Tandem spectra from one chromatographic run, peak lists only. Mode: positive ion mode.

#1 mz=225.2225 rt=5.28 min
123.114 <8%>
111.110 <7%>
110.102 <4%>
109.099 <31%>
107.070 <8%>
96.932 <6%>
96.088 <10%>
95.084 <100%>
93.069 <13%>
91.052 <12%>

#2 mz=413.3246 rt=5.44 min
413.322 <100%>
373.252 <17%>
371.249 <8%>
313.280 <12%>
248.078 <7%>
205.117 <7%>
181.066 <6%>

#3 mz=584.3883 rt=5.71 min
584.389 <100%>
582.872 <28%>
582.381 <32%>
581.399 <22%>
569.364 <8%>
567.295 <7%>
453.225 <10%>
411.169 <10%>
369.131 <5%>
357.297 <6%>
355.296 <7%>
353.296 <7%>
327.087 <5%>
323.266 <4%>
291.109 <4%>
287.145 <4%>
267.164 <7%>
251.168 <5%>
160.075 <6%>
151.143 <7%>

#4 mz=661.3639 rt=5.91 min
661.364 <100%>
659.369 <3%>
658.378 <1%>
617.397 <1%>
613.380 <1%>
565.523 <1%>
564.513 <1%>
563.505 <2%>
549.479 <1%>
536.298 <2%>
535.294 <4%>
524.475 <3%>
523.471 <10%>
381.152 <1%>
380.150 <1%>
341.070 <1%>
313.270 <2%>
299.237 <1%>
263.074 <1%>
251.231 <1%>
133.096 <1%>
109.101 <2%>

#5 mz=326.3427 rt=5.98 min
326.342 <100%>
286.276 <3%>
285.281 <8%>
281.086 <3%>
280.104 <2%>
258.276 <1%>
257.267 <7%>
256.264 <38%>
131.086 <2%>
130.120 <3%>
103.092 <1%>
102.087 <3%>
97.095 <3%>
95.098 <2%>
93.067 <1%>

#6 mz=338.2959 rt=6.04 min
338.291 <100%>
321.122 <7%>
299.146 <5%>
296.097 <10%>
294.113 <5%>
293.119 <17%>
291.092 <5%>
261.080 <7%>
257.270 <12%>
256.264 <82%>
245.099 <9%>
157.105 <7%>
134.094 <18%>
109.099 <10%>

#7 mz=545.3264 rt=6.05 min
529.484 <9%>
528.475 <39%>
505.291 <6%>
481.404 <6%>
305.115 <8%>
304.108 <25%>
303.105 <100%>
285.081 <6%>
280.135 <6%>
276.110 <13%>
275.109 <37%>
274.111 <10%>
273.100 <6%>
271.079 <27%>
261.080 <6%>
260.082 <9%>
257.098 <11%>
175.149 <6%>
163.154 <8%>
157.085 <8%>
109.099 <8%>
105.067 <7%>

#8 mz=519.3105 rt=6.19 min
517.375 <21%>
516.346 <25%>
502.321 <11%>
501.285 <11%>
391.321 <9%>
383.336 <9%>
371.274 <9%>
347.142 <10%>
328.241 <17%>
322.116 <9%>
321.116 <30%>
320.104 <30%>
305.084 <10%>
303.103 <18%>
292.105 <44%>
291.101 <100%>
279.101 <32%>
167.069 <14%>
149.063 <13%>
122.068 <9%>
121.065 <15%>
107.046 <41%>

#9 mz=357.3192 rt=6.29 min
357.321 <100%>
355.292 <5%>
354.377 <5%>
287.241 <4%>
286.069 <4%>
273.215 <5%>
241.196 <4%>
217.157 <6%>
111.117 <6%>
109.090 <9%>

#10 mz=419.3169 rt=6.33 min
417.317 <38%>
379.310 <5%>
372.352 <6%>
371.342 <10%>
369.350 <8%>
357.303 <5%>
307.179 <6%>
245.232 <5%>
219.224 <5%>
217.108 <7%>
203.163 <5%>
149.130 <8%>
149.022 <100%>
147.111 <6%>
135.122 <8%>
133.099 <8%>
123.114 <6%>
121.098 <6%>
121.022 <8%>
119.078 <5%>
109.105 <6%>
107.091 <5%>

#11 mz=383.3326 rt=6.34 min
383.332 <100%>
381.322 <44%>
380.335 <3%>
368.341 <4%>
338.328 <5%>
331.335 <6%>
301.262 <4%>
273.232 <4%>
269.087 <3%>
249.261 <3%>
247.245 <3%>
231.166 <3%>
217.164 <4%>
213.172 <4%>
161.082 <4%>
149.133 <2%>
123.113 <3%>
111.113 <5%>
110.091 <4%>
109.103 <6%>
97.099 <8%>
95.081 <5%>

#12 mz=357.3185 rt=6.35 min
357.316 <100%>
355.279 <27%>
354.369 <42%>
339.307 <9%>
314.274 <7%>
313.181 <10%>
284.301 <6%>
163.040 <9%>
123.111 <7%>
101.025 <6%>
95.092 <5%>

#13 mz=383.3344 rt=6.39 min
383.334 <100%>
381.327 <25%>
341.212 <6%>
340.358 <4%>
333.346 <4%>
332.345 <11%>
331.330 <5%>
275.263 <4%>
273.229 <6%>
259.208 <4%>
258.187 <4%>
245.199 <6%>
231.174 <6%>
204.147 <4%>
137.128 <9%>
133.071 <4%>
123.109 <7%>
119.082 <7%>
111.080 <4%>
109.094 <11%>
97.092 <4%>
95.080 <16%>

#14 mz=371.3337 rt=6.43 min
371.333 <100%>
369.315 <15%>
368.386 <39%>
352.081 <6%>
328.316 <6%>
311.289 <7%>
284.293 <8%>
273.236 <4%>
257.226 <4%>
219.128 <5%>
200.189 <7%>
148.049 <5%>
109.105 <5%>
97.096 <6%>

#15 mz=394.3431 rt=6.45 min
394.344 <100%>
391.294 <5%>
347.361 <7%>
345.363 <15%>
344.345 <5%>
343.349 <9%>
323.305 <7%>
322.264 <5%>
301.262 <8%>
275.288 <9%>
133.085 <7%>
123.112 <5%>
121.099 <5%>
109.100 <13%>
95.084 <6%>

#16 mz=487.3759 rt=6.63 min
487.377 <100%>
485.391 <6%>
483.402 <2%>
463.352 <2%>
461.342 <2%>
448.366 <5%>
447.363 <2%>
446.345 <4%>
445.348 <5%>
444.328 <3%>
443.327 <3%>

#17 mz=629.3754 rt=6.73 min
629.376 <100%>
585.378 <2%>
553.331 <1%>
495.297 <1%>
466.283 <3%>
409.277 <2%>
291.220 <1%>

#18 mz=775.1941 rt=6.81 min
775.192 <100%>
773.538 <6%>
773.291 <9%>
773.034 <8%>
772.518 <11%>
772.192 <7%>
771.926 <11%>
771.710 <12%>
771.530 <16%>
771.313 <10%>
664.428 <5%>
651.447 <5%>
621.418 <6%>
606.398 <6%>
598.394 <6%>
592.382 <6%>
591.368 <5%>
432.764 <5%>
424.294 <6%>
402.267 <11%>
359.238 <5%>
337.221 <5%>

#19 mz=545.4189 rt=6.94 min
545.418 <100%>
543.442 <19%>
542.546 <3%>
530.524 <2%>
529.462 <3%>
528.475 <3%>
517.452 <2%>
503.291 <2%>
496.819 <3%>
495.824 <3%>
488.388 <3%>
487.380 <5%>
478.812 <2%>
472.340 <2%>
471.349 <2%>
459.814 <2%>
442.808 <4%>
441.799 <5%>
439.847 <4%>
359.147 <3%>
293.132 <4%>
233.150 <4%>

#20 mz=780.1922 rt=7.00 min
780.189 <100%>
777.080 <5%>
776.931 <7%>
776.527 <7%>
767.486 <4%>
766.995 <4%>
761.509 <5%>
750.982 <4%>
750.510 <5%>
742.296 <4%>
737.501 <5%>
736.733 <5%>
736.478 <9%>
707.481 <5%>
701.473 <6%>
648.404 <5%>
642.420 <4%>
613.392 <6%>
591.378 <4%>
547.372 <5%>
505.323 <5%>
270.163 <4%>

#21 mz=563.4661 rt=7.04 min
561.332 <49%>
560.514 <6%>
560.398 <15%>
559.378 <7%>
515.320 <5%>
495.847 <5%>
441.789 <5%>
310.310 <5%>
291.162 <5%>
282.290 <7%>
238.120 <6%>
237.114 <60%>
219.105 <5%>
210.120 <19%>
209.116 <100%>
191.105 <15%>
181.132 <5%>
181.053 <9%>
161.095 <4%>
153.056 <9%>
139.064 <4%>
111.042 <10%>

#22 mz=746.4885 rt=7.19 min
744.887 <4%>
743.506 <5%>
742.881 <4%>
729.484 <4%>
687.135 <4%>
665.450 <4%>
663.446 <9%>
609.390 <4%>
608.396 <14%>
607.389 <34%>
553.341 <5%>
552.330 <28%>
551.326 <91%>
527.323 <3%>
505.344 <3%>
496.264 <34%>
495.265 <100%>
440.199 <7%>
439.198 <39%>
384.145 <4%>
383.140 <12%>
327.075 <6%>

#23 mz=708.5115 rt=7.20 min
706.648 <5%>
705.791 <4%>
704.971 <7%>
704.711 <3%>
703.722 <6%>
681.506 <4%>
664.457 <6%>
663.451 <12%>
609.398 <3%>
608.388 <16%>
607.387 <48%>
553.336 <7%>
552.327 <33%>
551.326 <75%>
497.268 <6%>
496.269 <24%>
495.261 <100%>
440.215 <8%>
439.201 <21%>
417.259 <4%>
383.139 <6%>
307.115 <3%>

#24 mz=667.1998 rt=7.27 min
665.427 <12%>
663.607 <8%>
611.463 <6%>
608.377 <9%>
585.439 <6%>
571.458 <13%>
568.437 <11%>
567.431 <14%>
555.414 <7%>
552.328 <8%>
551.322 <7%>
549.479 <16%>
524.379 <7%>
517.460 <15%>
512.368 <15%>
511.373 <100%>
510.362 <12%>
491.420 <13%>
490.386 <8%>
483.363 <8%>
431.282 <7%>
257.147 <14%>

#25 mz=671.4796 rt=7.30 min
671.474 <8%>
669.925 <10%>
669.434 <7%>
666.944 <2%>
585.444 <7%>
568.434 <5%>
567.434 <7%>
559.341 <4%>
549.491 <2%>
524.382 <6%>
517.455 <3%>
513.381 <10%>
512.375 <36%>
511.372 <100%>
510.353 <3%>
509.352 <3%>
483.373 <3%>
265.179 <3%>
258.151 <3%>
257.149 <12%>
213.079 <3%>
209.115 <2%>

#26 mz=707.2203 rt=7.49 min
707.215 <100%>
705.484 <14%>
704.998 <7%>
704.481 <11%>
704.258 <11%>
704.067 <13%>
699.468 <5%>
663.466 <4%>
657.429 <4%>
640.467 <5%>
563.364 <5%>
548.731 <6%>
505.340 <6%>
496.350 <4%>
447.267 <7%>
395.753 <7%>
389.229 <7%>
229.151 <8%>

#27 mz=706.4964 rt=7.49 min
706.491 <100%>
704.922 <6%>
704.474 <4%>
704.295 <4%>
704.076 <5%>
703.884 <6%>
702.992 <5%>
671.195 <6%>
670.237 <5%>
656.433 <7%>
609.507 <5%>
584.364 <4%>
563.373 <5%>
518.828 <5%>
469.967 <5%>
467.349 <4%>
447.281 <3%>
406.938 <6%>
285.189 <6%>

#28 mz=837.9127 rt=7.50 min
837.906 <100%>
835.962 <5%>
835.571 <16%>
835.361 <5%>
835.187 <7%>
834.976 <13%>
834.762 <16%>
834.574 <7%>
834.365 <6%>
826.736 <5%>
821.337 <5%>
817.550 <5%>
817.295 <7%>
817.060 <4%>
787.525 <5%>
780.815 <5%>
707.237 <4%>
574.359 <5%>
504.312 <5%>
491.146 <5%>
395.246 <5%>
332.244 <5%>

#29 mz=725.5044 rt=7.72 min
725.511 <74%>
723.847 <3%>
723.015 <3%>
722.746 <14%>
722.500 <25%>
722.247 <32%>
721.998 <100%>
721.746 <43%>
721.499 <10%>
721.109 <2%>
710.736 <3%>
686.446 <9%>
685.445 <13%>
684.959 <5%>
671.960 <3%>
664.471 <2%>
645.430 <3%>
622.436 <2%>
591.507 <3%>
467.315 <3%>
257.833 <4%>
221.149 <2%>

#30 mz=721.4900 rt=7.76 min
721.494 <100%>
719.491 <10%>
719.302 <6%>
718.944 <5%>
718.565 <5%>
709.468 <4%>
707.674 <4%>
703.728 <4%>
685.462 <8%>
671.756 <4%>
665.451 <6%>
662.439 <4%>
533.349 <4%>
532.358 <4%>
511.336 <4%>
498.319 <4%>
458.296 <4%>
381.245 <4%>
380.242 <5%>
303.158 <4%>
295.199 <5%>
186.128 <4%>

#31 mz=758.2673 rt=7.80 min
758.265 <100%>
756.691 <1%>
756.502 <9%>
756.115 <2%>
755.536 <4%>
754.722 <3%>
754.503 <8%>
754.337 <3%>
754.116 <4%>
748.323 <1%>
744.897 <3%>
744.693 <2%>
744.521 <1%>
729.647 <1%>
722.003 <3%>
713.413 <2%>
569.910 <2%>
555.357 <2%>
477.309 <2%>
460.314 <2%>
409.264 <1%>
195.002 <2%>

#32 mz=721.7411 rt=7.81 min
721.742 <100%>
719.897 <3%>
719.487 <7%>
719.093 <3%>
718.982 <4%>
718.457 <3%>
718.074 <3%>
711.508 <3%>
710.560 <5%>
663.131 <3%>
651.442 <3%>
552.367 <4%>
543.045 <3%>
491.311 <3%>
489.321 <3%>
449.215 <3%>
424.284 <4%>
381.918 <3%>
377.893 <3%>
363.889 <3%>
117.095 <4%>
103.079 <4%>

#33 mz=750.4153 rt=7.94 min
748.695 <1%>
748.515 <3%>
748.270 <3%>
748.013 <7%>
747.764 <11%>
747.506 <21%>
747.265 <18%>
747.009 <14%>
736.258 <1%>
713.393 <2%>
712.390 <15%>
711.390 <52%>
710.390 <51%>
709.391 <100%>
695.360 <3%>
694.357 <2%>
693.360 <5%>
653.328 <2%>
387.216 <2%>
333.065 <2%>
331.148 <2%>
269.095 <1%>

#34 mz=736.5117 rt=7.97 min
736.503 <100%>
734.792 <2%>
734.521 <2%>
733.965 <2%>
733.703 <2%>
733.524 <4%>
724.506 <3%>
724.313 <2%>
699.719 <3%>
698.977 <2%>
685.471 <3%>
665.455 <2%>
642.436 <2%>
637.551 <2%>
620.441 <2%>
549.356 <3%>
526.875 <2%>
488.328 <2%>
453.290 <3%>
447.296 <3%>
417.272 <2%>
255.151 <2%>

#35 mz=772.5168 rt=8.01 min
772.519 <100%>
770.710 <3%>
770.346 <4%>
770.062 <4%>
769.530 <6%>
769.266 <4%>
768.530 <5%>
754.482 <3%>
748.001 <4%>
736.498 <2%>
736.251 <5%>
665.431 <4%>
663.945 <2%>
613.416 <3%>
591.889 <2%>
549.372 <4%>
540.351 <4%>
526.346 <4%>
505.333 <3%>
468.290 <2%>
446.284 <2%>
402.276 <2%>

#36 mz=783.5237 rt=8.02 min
783.528 <100%>
781.624 <6%>
780.531 <6%>
780.296 <6%>
779.994 <7%>
779.788 <18%>
779.522 <10%>
767.502 <5%>
765.922 <4%>
761.999 <5%>
750.496 <5%>
728.968 <5%>
723.483 <5%>
686.968 <4%>
596.078 <6%>
561.219 <4%>
560.366 <5%>
555.872 <6%>
489.675 <4%>
463.286 <5%>
439.270 <5%>
194.123 <4%>

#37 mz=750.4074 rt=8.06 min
748.880 <3%>
748.700 <6%>
748.500 <13%>
748.253 <4%>
747.986 <9%>
747.755 <18%>
747.498 <26%>
747.256 <24%>
747.010 <7%>
736.748 <7%>
736.490 <5%>
736.248 <10%>
735.994 <9%>
712.384 <15%>
711.379 <43%>
710.377 <50%>
709.382 <100%>
695.355 <4%>
694.342 <5%>
693.344 <6%>
653.324 <3%>
387.213 <3%>

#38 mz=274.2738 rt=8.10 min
274.274 <100%>
256.259 <20%>

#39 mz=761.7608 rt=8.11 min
761.762 <100%>
760.111 <1%>
759.904 <2%>
758.517 <2%>
758.275 <2%>
757.992 <1%>
757.485 <1%>
747.502 <2%>
745.106 <2%>
740.235 <1%>
725.474 <1%>
724.989 <1%>
723.480 <1%>
713.446 <2%>
707.474 <2%>
607.399 <2%>
563.356 <2%>
562.380 <2%>
549.353 <1%>
526.348 <1%>
468.291 <1%>
373.227 <2%>

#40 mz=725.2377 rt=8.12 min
725.238 <100%>
722.882 <2%>
722.477 <2%>
722.086 <2%>
721.478 <4%>
716.082 <2%>
710.873 <3%>
710.464 <5%>
692.455 <2%>
691.667 <2%>
690.628 <2%>
686.443 <5%>
685.428 <13%>
567.682 <2%>
562.365 <2%>
517.981 <2%>
482.311 <3%>
455.294 <2%>
452.267 <3%>
431.281 <2%>
317.719 <2%>
253.172 <2%>

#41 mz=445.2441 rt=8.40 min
400.236 <14%>
399.244 <100%>
341.193 <23%>

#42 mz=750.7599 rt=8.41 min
750.764 <100%>
748.849 <4%>
748.513 <5%>
748.331 <7%>
748.168 <5%>
747.903 <7%>
747.705 <5%>
747.489 <11%>
747.303 <3%>
747.121 <5%>
738.504 <4%>
736.721 <6%>
736.503 <7%>
736.294 <5%>
716.671 <3%>
714.505 <3%>
714.243 <3%>
713.995 <4%>
711.406 <3%>
709.392 <7%>
475.302 <4%>
436.966 <3%>

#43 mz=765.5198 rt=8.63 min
765.519 <100%>
763.500 <2%>
763.302 <3%>
763.116 <4%>
762.881 <4%>
762.690 <3%>
762.515 <4%>
761.649 <2%>
737.497 <2%>
737.095 <1%>
729.484 <2%>
708.465 <1%>
703.706 <1%>
577.368 <1%>
563.377 <2%>
528.377 <2%>
489.985 <2%>
445.280 <2%>
424.263 <2%>
380.247 <1%>
377.964 <1%>
295.208 <1%>

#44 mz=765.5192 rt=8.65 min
765.512 <100%>
763.718 <1%>
763.491 <5%>
763.308 <3%>
763.064 <2%>
762.677 <2%>
762.523 <2%>
761.931 <2%>
754.497 <2%>
753.004 <1%>
751.489 <3%>
736.492 <1%>
721.464 <1%>
718.240 <2%>
717.481 <2%>
708.937 <1%>
695.864 <1%>
670.941 <2%>
621.414 <2%>
548.357 <1%>
504.317 <3%>
329.192 <1%>

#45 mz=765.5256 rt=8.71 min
765.517 <100%>
763.920 <3%>
763.510 <8%>
763.327 <5%>
763.107 <7%>
762.904 <14%>
762.724 <4%>
761.720 <2%>
759.464 <3%>
758.902 <3%>
757.498 <3%>
756.518 <2%>
754.501 <4%>
748.544 <3%>
742.470 <3%>
736.266 <2%>
613.397 <3%>
563.372 <2%>
534.313 <3%>
523.331 <2%>
433.264 <2%>
424.267 <3%>

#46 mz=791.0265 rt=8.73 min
791.037 <100%>
789.357 <2%>
789.139 <2%>
788.541 <3%>
788.333 <3%>
788.127 <4%>
787.927 <3%>
787.521 <2%>
787.343 <3%>
787.182 <2%>
780.031 <2%>
777.529 <2%>
777.318 <2%>
771.968 <2%>
765.271 <2%>
754.504 <3%>
666.445 <2%>
581.358 <2%>
556.384 <2%>
497.321 <2%>
417.271 <2%>
299.192 <2%>

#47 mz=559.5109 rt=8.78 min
559.515 <100%>
516.335 <2%>
515.318 <5%>
443.809 <3%>

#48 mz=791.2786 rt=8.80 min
791.282 <100%>
789.678 <8%>
789.546 <4%>
788.919 <3%>
788.725 <5%>
788.522 <5%>
788.320 <9%>
787.946 <5%>
787.680 <5%>
787.508 <3%>
777.981 <3%>
777.492 <5%>
777.305 <3%>
776.906 <4%>
776.491 <3%>
776.266 <3%>
767.507 <4%>
755.017 <3%>
754.490 <6%>
723.474 <4%>
665.761 <3%>
492.303 <3%>

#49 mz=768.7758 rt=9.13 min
768.776 <100%>
767.024 <3%>
766.502 <4%>
766.309 <4%>
766.118 <4%>
765.916 <6%>
765.733 <10%>
765.513 <11%>
765.369 <3%>
760.205 <2%>
758.238 <2%>
747.031 <2%>
732.257 <4%>
723.490 <3%>
717.062 <3%>
657.445 <2%>
652.292 <2%>
540.882 <3%>
518.335 <2%>
489.297 <4%>
419.021 <2%>
354.983 <2%>

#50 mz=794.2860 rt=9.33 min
794.282 <100%>
792.522 <3%>
792.327 <3%>
792.055 <2%>
791.765 <2%>
791.528 <4%>
791.333 <4%>
790.757 <2%>
790.526 <2%>
780.517 <2%>
780.009 <2%>
778.242 <2%>
777.509 <3%>
777.324 <3%>
777.127 <2%>
776.904 <2%>
768.108 <2%>
767.840 <2%>
758.016 <2%>
723.522 <2%>
665.442 <2%>
266.183 <2%>

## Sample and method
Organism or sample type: Streptomyces sp. QL37
Acquired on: microTOF LC
Preparation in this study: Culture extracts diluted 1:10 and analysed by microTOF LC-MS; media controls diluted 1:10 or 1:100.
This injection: genotype: wild type; medium: minimal medium (MM)
Study: Streptomyces species QL37 standards
